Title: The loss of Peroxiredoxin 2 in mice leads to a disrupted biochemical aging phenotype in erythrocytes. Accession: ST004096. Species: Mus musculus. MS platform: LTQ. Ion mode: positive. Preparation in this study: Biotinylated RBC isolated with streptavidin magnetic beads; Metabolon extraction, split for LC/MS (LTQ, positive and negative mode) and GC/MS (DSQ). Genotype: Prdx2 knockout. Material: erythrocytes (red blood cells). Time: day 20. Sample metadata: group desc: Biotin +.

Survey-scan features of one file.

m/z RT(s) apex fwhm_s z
411.8 10 8.9e3 5 -
410.5 11 6.0e3 4 -
336.6 12 5.7e3 3 -
419.0 14 8.8e3 25 -
394.4 14 4.1e4 4 -
411.4 19 1.0e4 14 -
411.1 29 9.8e3 5 -
329.9 31 9.4e3 13 -
132.3 32 1.0e4 4 -
166.1 32 3.2e4 4 -
139.0 32 2.8e4 4 -
179.1 32 1.4e4 7 -
285.1 32 6.8e3 6 -
119.0 32 4.0e4 4 -
136.3 32 1.7e4 9 -
138.2 32 1.4e4 5 -
134.1 32 8.3e3 4 -
104.2 32 7.9e3 5 -
286.2 32 6.1e3 4 -
166.9 33 5.8e4 4 -
137.0 33 3.8e4 9 -
164.9 33 3.6e4 4 -
120.2 33 1.0e4 4 -
235.1 33 9.0e3 6 -
394.4 33 3.2e4 3 -
234.1 33 2.8e4 4 -
411.4 33 9.7e3 2 -
133.1 34 4.0e4 4 -
164.1 34 2.2e4 4 -
146.2 35 2.1e4 5 -
298.2 35 2.7e4 5 -
356.8 35 1.1e4 2 -
273.1 35 1.0e4 2 -
289.0 35 9.8e3 2 1
508.7 35 6.6e3 2 -
307.1 35 6.4e3 6 -
440.6 35 6.2e3 1 -
576.6 35 5.8e3 1 -
173.1 35 3.1e4 6 -
239.1 35 1.8e4 4 -
237.1 35 1.4e4 5 -
253.1 35 8.6e3 3 -
428.0 35 5.7e3 2 -
336.1 35 5.7e3 3 -
582.7 36 2.8e4 4 -
255.1 36 2.1e4 4 -
430.8 36 1.7e4 5 -
532.7 36 1.1e4 5 -
566.7 36 9.9e3 3 1
305.0 36 7.2e3 3 -
514.7 36 3.8e4 4 -
170.3 36 2.5e4 3 -
362.8 36 2.4e4 4 -
600.7 36 1.4e4 4 1
154.0 36 9.1e3 9 -
820.5 36 7.7e3 4 -
140.1 36 6.2e3 6 -
418.4 37 2.8e4 5 -
155.0 37 2.4e4 7 -
650.6 37 2.0e4 4 -
904.3 37 7.8e3 2 -
766.5 37 5.7e4 4 -
834.4 37 4.1e4 4 1
463.9 37 1.4e4 4 -
870.5 37 9.5e3 3 -
634.7 37 9.4e3 5 -
359.8 37 7.0e3 4 -
736.6 37 6.8e3 4 -
482.8 37 6.4e3 4 -
433.2 37 3.5e4 5 -
631.5 37 2.2e4 4 -
886.4 37 1.3e4 4 -
970.4 37 8.9e3 2 -
707.4 37 8.1e3 3 -
854.4 37 8.0e3 4 -
750.5 38 4.8e4 4 1
918.5 38 2.4e4 3 1
412.0 38 2.1e4 4 -
663.8 38 2.0e4 2 -
718.6 38 1.3e4 3 -
898.4 38 1.3e4 2 -
908.7 38 1.0e4 2 -
830.4 38 9.9e3 3 -
851.4 38 9.2e3 3 -
542.7 38 7.5e3 2 -
887.9 38 6.6e3 3 1
222.1 38 6.4e3 9 -
651.6 38 6.0e3 3 -
442.6 38 5.7e4 3 -
648.6 38 5.7e4 3 1
866.4 38 5.6e4 2 1
360.8 38 5.4e4 2 -
412.8 38 4.8e4 4 1
664.5 38 4.6e4 2 -
428.7 38 4.6e4 3 -
818.4 38 4.4e4 4 -
784.4 38 4.4e4 2 -
666.6 38 4.2e4 4 1
580.5 38 4.1e4 3 1
594.5 38 3.9e4 3 1
512.7 38 3.9e4 4 -
732.5 38 3.7e4 2 -
816.4 38 3.6e4 2 -
716.5 38 3.6e4 4 1
800.4 38 3.5e4 2 1
748.5 38 3.5e4 2 1
464.8 38 3.2e4 4 -
868.4 38 3.0e4 3 1
344.0 38 2.7e4 4 -
526.6 38 2.6e4 4 1
882.4 38 2.5e4 3 1
934.3 38 2.4e4 2 1
902.5 38 2.3e4 3 -
802.5 38 2.3e4 2 -
884.4 38 2.3e4 2 -
832.5 38 2.2e4 3 -
825.7 38 2.2e4 2 1
768.5 38 2.2e4 3 -
859.6 38 2.1e4 2 -
706.8 38 2.0e4 2 1
444.7 38 1.9e4 3 -
680.5 38 1.9e4 3 -
762.6 38 1.7e4 2 1
858.4 38 1.7e4 2 -
681.8 38 1.7e4 3 -
836.5 38 1.7e4 3 -
936.3 38 1.6e4 3 -
588.7 38 1.4e4 2 1
229.2 38 1.2e4 6 -
723.7 38 1.2e4 2 1
702.6 38 9.4e3 3 -
722.5 38 9.3e3 3 -
842.6 38 9.2e3 2 -
840.6 38 9.1e3 2 -
759.1 38 8.2e3 3 -
694.5 38 7.9e3 2 -
628.6 38 7.7e3 2 -
893.5 38 7.1e3 2 -
632.6 39 4.8e4 5 -
564.6 39 4.7e4 4 -
700.5 39 4.0e4 3 -
596.5 39 3.5e4 3 -
746.4 39 3.2e4 3 1
292.9 39 3.1e4 5 -
734.5 39 3.0e4 4 -
678.6 39 2.9e4 2 -
528.6 39 2.3e4 3 -
672.6 39 1.7e4 3 -
950.4 39 1.7e4 2 1
790.5 39 1.7e4 2 -
606.6 39 1.6e4 2 1
690.5 39 1.6e4 2 -
874.7 39 1.5e4 2 -
740.4 39 1.5e4 3 1
706.4 39 1.4e4 2 -
346.3 39 1.4e4 5 -
774.5 39 1.3e4 2 -
786.5 39 1.2e4 3 -
920.4 39 1.2e4 3 -
638.7 39 1.1e4 2 -
554.6 39 1.1e4 2 -
610.4 39 1.1e4 2 -
639.6 39 1.1e4 2 1
604.6 39 1.1e4 2 1
622.6 39 1.0e4 2 -
916.4 39 1.0e4 2 -
536.7 39 1.0e4 1 -
689.7 39 1.0e4 2 -
824.4 39 1.0e4 2 -
657.6 39 9.3e3 2 -
696.4 39 8.3e3 3 -
704.6 39 8.2e3 4 -
623.7 39 7.9e3 4 -
448.9 39 7.9e3 5 -
756.6 39 7.6e3 3 -
776.7 39 7.6e3 2 -
709.4 39 7.5e3 1 -
593.8 39 7.3e3 2 -
654.6 39 7.0e3 2 -
848.4 39 7.0e3 2 -
968.4 39 6.9e3 4 -
656.6 39 6.6e3 4 -
624.7 39 6.4e3 3 -
728.6 39 6.2e3 3 -
586.7 39 5.7e3 2 -
246.2 39 5.6e4 1 -
236.1 39 4.8e4 1 -
211.2 39 4.5e4 4 -
219.1 39 2.8e4 5 -
484.7 39 2.4e4 2 -
213.1 39 2.0e4 1 -
620.5 39 1.6e4 1 1
376.7 39 1.5e4 1 -
498.7 39 1.5e4 5 -
552.7 39 1.5e4 3 -
568.7 39 1.4e4 3 -
584.7 39 1.4e4 2 -
317.0 39 1.4e4 1 -
280.9 39 1.4e4 2 -
636.4 39 1.3e4 2 1
351.2 39 1.3e4 1 -
301.1 39 1.2e4 5 -
758.6 39 1.1e4 3 -
523.3 39 1.1e4 2 -
675.5 39 1.1e4 2 -
537.8 39 1.0e4 3 -
380.8 39 1.0e4 3 1
486.9 39 9.3e3 2 -
516.7 39 9.2e3 2 -
720.6 39 8.8e3 2 -
584.1 39 8.7e3 2 -
318.1 39 8.7e3 1 -
521.8 39 8.4e3 4 -
635.6 39 6.8e3 1 -
524.7 39 6.7e3 3 -
812.5 39 6.5e3 2 -
550.8 39 6.1e3 4 -
590.8 39 6.1e3 2 -
143.0 39 5.7e4 2 -
164.1 39 5.2e4 1 -
203.1 39 3.1e4 9 -
166.1 39 3.0e4 1 -
156.1 39 2.8e4 1 -
198.1 39 2.7e4 1 -
238.1 39 2.5e4 2 -
399.0 39 2.4e4 3 -
128.2 39 2.3e4 2 -
254.1 39 2.1e4 2 -
304.9 39 2.1e4 2 -
233.0 39 2.0e4 1 -
178.1 39 1.4e4 1 -
402.8 39 1.3e4 3 -
288.9 39 1.3e4 1 -
161.1 39 1.3e4 3 -
336.3 39 1.2e4 4 -
272.0 39 1.2e4 2 -
384.9 39 1.2e4 2 -
257.1 39 9.9e3 3 -
235.1 39 9.6e3 2 -
347.0 39 9.3e3 2 1
273.0 39 9.0e3 4 -
419.6 39 8.9e3 3 -
388.8 39 8.8e3 4 -
522.7 39 8.6e3 2 -
440.7 39 8.2e3 1 -
474.7 39 7.7e3 2 -
544.7 39 7.5e3 3 -
519.8 39 7.5e3 2 -
302.0 39 7.1e3 4 -
112.1 39 6.9e3 4 -
335.2 39 6.6e3 2 -
240.2 39 6.4e3 3 -
315.0 39 6.2e3 2 -
497.8 39 6.2e3 2 -
319.1 39 5.9e3 3 -
234.1 39 5.8e3 6 -
134.2 40 3.5e4 2 -
330.1 40 1.2e4 2 -
263.1 40 1.1e4 4 -
331.2 40 7.0e3 1 -
408.7 40 6.5e3 3 -
391.9 40 5.9e3 5 -
216.0 40 5.6e4 2 -
225.1 40 4.1e4 4 -
126.1 40 3.7e4 2 -
309.2 40 2.9e4 2 -
307.9 40 2.8e4 1 -
312.9 40 2.4e4 8 -
130.2 40 1.4e4 10 -
224.1 40 1.4e4 11 -
212.2 40 1.2e4 5 -
525.8 40 9.4e3 2 -
160.1 40 7.3e3 10 -
253.1 40 6.6e3 3 -
117.0 40 5.4e4 5 -
131.0 40 4.8e4 5 -
383.7 40 4.2e4 2 -
228.1 40 2.7e4 4 -
471.7 40 2.7e4 2 -
197.1 40 2.3e4 6 -
251.1 40 1.5e4 5 -
307.0 40 1.5e4 2 -
267.1 40 1.1e4 6 -
333.3 40 6.5e3 3 -
268.1 41 5.6e4 3 1
340.1 41 2.5e4 6 1
184.2 41 1.7e4 6 -
302.9 41 5.8e3 3 -
220.0 41 4.6e4 3 -
279.0 41 4.4e4 9 1
221.1 41 1.9e4 4 -
200.3 41 1.6e4 6 -
337.4 41 1.4e4 2 -
371.1 41 1.3e4 9 -
373.2 42 1.7e4 3 -
247.2 42 1.2e4 3 -
372.0 42 6.2e3 6 -
121.1 42 4.5e4 3 -
248.1 42 3.2e4 3 1
284.3 42 2.2e4 2 -
113.1 42 8.3e3 8 -
187.1 43 4.1e4 7 -
252.2 43 9.0e3 3 -
278.3 43 1.7e4 6 -
345.9 43 1.4e4 2 -
283.1 43 1.3e4 9 -
299.0 43 8.3e3 5 -
257.2 43 6.4e3 6 -
427.0 43 5.8e3 3 -
146.2 43 2.6e4 2 -
271.1 43 1.2e4 15 -
345.0 43 6.5e3 2 -
454.9 44 2.8e4 3 1
138.1 44 2.2e4 3 -
453.9 44 8.7e3 4 -
526.7 44 7.1e3 2 -
322.5 44 6.4e3 4 -
525.7 44 6.0e3 2 -
323.2 45 2.2e4 2 -
379.2 45 1.5e4 4 1
394.5 45 5.0e4 5 -
374.1 45 5.0e4 4 -
310.1 45 1.5e4 5 -
471.9 45 6.2e3 2 -
162.1 46 4.2e4 2 -
336.7 46 8.3e3 4 -
303.0 46 6.5e3 2 -
510.0 46 1.0e4 3 1
235.1 46 8.5e3 4 -
244.2 46 7.2e3 2 -
369.3 47 4.1e4 8 1
272.1 47 1.0e4 6 -
344.8 47 6.0e3 5 -
144.1 48 2.5e4 3 -
684.2 48 6.6e3 2 -
410.9 48 5.7e3 4 -
274.1 48 7.9e3 4 -
246.1 49 2.7e4 4 -
346.0 49 1.2e4 2 -
175.1 50 1.9e4 4 -
550.2 50 6.2e3 2 1
669.0 50 6.6e3 2 1
269.1 51 1.9e4 3 -
292.1 51 7.5e3 4 -
309.0 51 8.6e3 2 -
330.0 52 9.1e3 14 -
314.1 52 7.3e3 4 -
293.1 52 6.2e3 4 -
372.2 52 6.3e3 11 -
357.4 52 6.0e3 4 -
336.1 53 2.4e4 5 1
577.9 53 9.1e3 2 1
306.1 54 5.0e4 3 1
278.3 54 1.8e4 5 -
278.2 54 1.1e4 3 -
248.1 55 1.2e4 2 -
276.1 56 3.9e4 2 -
249.1 56 1.8e4 2 -
394.4 56 3.7e4 3 -
437.1 56 1.4e4 2 1
487.1 57 2.6e4 2 1
257.2 58 7.0e3 5 -
219.1 60 5.6e4 2 1
162.1 60 2.4e4 2 -
224.1 60 1.2e4 3 -
274.1 60 1.0e4 2 -
240.1 60 6.5e3 4 -
484.3 60 3.9e4 4 1
336.9 60 1.6e4 2 1
256.2 60 1.2e4 6 -
218.1 60 1.2e4 4 -
411.1 60 1.1e4 4 -
133.1 61 1.5e4 3 -
212.1 61 1.2e4 3 -
577.2 61 9.4e3 2 1
130.1 62 4.2e4 2 -
418.9 62 6.9e3 8 -
289.2 62 6.2e3 3 -
437.2 62 1.8e4 2 1
428.0 63 2.3e4 11 -
409.2 63 1.9e4 3 1
411.4 63 9.4e3 3 -
487.1 64 3.4e4 2 1
526.9 64 1.7e4 10 -
356.9 65 2.3e4 2 -
535.2 65 7.1e3 2 -
230.0 65 2.2e4 2 -
192.1 65 2.0e4 2 -
325.3 65 1.7e4 11 -
275.8 65 1.4e4 2 -
314.0 65 7.9e3 2 -
371.9 65 7.8e3 1 -
536.1 65 6.6e3 2 -
563.8 66 5.1e4 2 1
158.2 66 2.8e4 2 -
208.0 66 1.5e4 4 -
243.1 66 8.4e3 3 -
388.3 66 6.0e3 4 -
311.2 66 5.9e3 2 -
694.8 66 2.6e4 2 1
